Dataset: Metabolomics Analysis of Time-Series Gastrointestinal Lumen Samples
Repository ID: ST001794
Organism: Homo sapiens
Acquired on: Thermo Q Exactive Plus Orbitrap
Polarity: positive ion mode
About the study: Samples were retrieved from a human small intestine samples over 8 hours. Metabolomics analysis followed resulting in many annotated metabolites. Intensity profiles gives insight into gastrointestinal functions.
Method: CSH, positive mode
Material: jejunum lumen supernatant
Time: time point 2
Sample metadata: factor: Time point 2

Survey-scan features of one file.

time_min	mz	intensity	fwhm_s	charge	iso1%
12.71	214.113	2.7e5	6	-	-
12.71	808.831	1.9e5	3	-	-
12.71	604.868	1.8e5	3	-	-
12.71	160.181	1.7e5	2	-	-
12.71	876.819	1.4e5	2	-	-
12.71	214.059	1.1e5	9	-	-
12.71	260.095	9.4e4	5	-	-
12.72	264.930	4.1e5	2	-	-
12.72	468.892	3.6e5	3	-	-
12.72	666.921	2.2e5	2	-	-
12.72	198.196	1.3e5	6	-	-
12.73	172.207	4.9e5	2	-	-
12.73	400.905	3.4e5	2	-	-
12.73	332.917	2.8e5	2	-	-
12.73	672.856	2.6e5	2	-	-
12.73	536.880	2.4e5	2	-	-
12.73	740.843	2.2e5	3	-	-
12.73	213.233	1.3e5	3	-	-
12.73	786.843	1.7e5	4	-	-
12.73	274.275	1.6e5	3	-	-
12.73	157.991	8.1e4	19	-	-
12.73	663.866	7.5e4	1	-	-
12.74	744.855	4.2e5	3	-	-
12.74	173.079	3.8e5	12	-	-
12.74	676.867	3.8e5	4	-	-
12.74	854.829	2.1e5	4	-	-
12.74	922.818	1.1e5	2	-	-
12.74	650.866	9.2e4	3	-	-
12.74	697.859	8.8e4	3	-	-
12.74	802.814	8.0e4	2	-	-
12.75	420.886	2.7e5	7	-	-
12.75	186.222	2.0e5	3	-	-
12.75	828.816	9.8e4	2	-	-
12.75	848.814	7.8e4	3	-	-
12.75	252.047	3.1e5	11	-	-
12.75	258.151	2.1e5	9	-	-
12.75	780.825	7.9e4	3	-	-
12.76	131.163	4.9e5	8	-	-
12.76	492.886	1.8e5	9	-	-
12.76	214.068	1.7e5	13	-	-
12.76	422.883	7.8e4	4	-	-
12.76	738.837	7.5e4	5	-	-
12.77	534.874	2.3e5	10	-	-
12.77	151.097	1.8e5	19	-	-
12.77	718.853	1.2e5	4	-	-
12.77	712.838	8.2e4	6	-	-
12.78	530.862	9.5e4	3	-	-
12.78	466.887	1.9e5	12	-	-
12.78	214.125	9.4e4	2	-	-
12.78	776.813	8.9e4	4	-	-
12.79	602.862	1.7e5	12	-	-
12.79	352.899	1.6e5	9	-	-
12.79	560.874	9.7e4	5	-	-
12.79	218.921	8.0e4	8	-	-
12.79	368.884	7.6e4	3	-	-
12.80	164.931	1.1e5	10	-	-
12.80	440.871	9.5e4	6	-	-
12.80	170.028	7.4e4	10	-	-
12.81	164.921	1.2e5	8	-	-
12.82	125.987	1.1e5	4	-	-
12.82	550.846	8.9e4	5	-	-
12.83	398.899	1.4e5	9	-	-
12.83	524.846	7.5e4	6	-	-
12.83	618.834	7.4e4	7	-	-
12.84	214.120	1.3e5	7	-	-
12.85	158.020	9.4e4	6	-	-
12.86	482.858	9.1e4	8	-	-
12.88	372.883	7.7e4	6	-	-
12.93	198.177	2.2e5	2	-	-
12.97	198.177	2.3e5	3	-	-
12.97	476.841	9.4e4	2	-	-
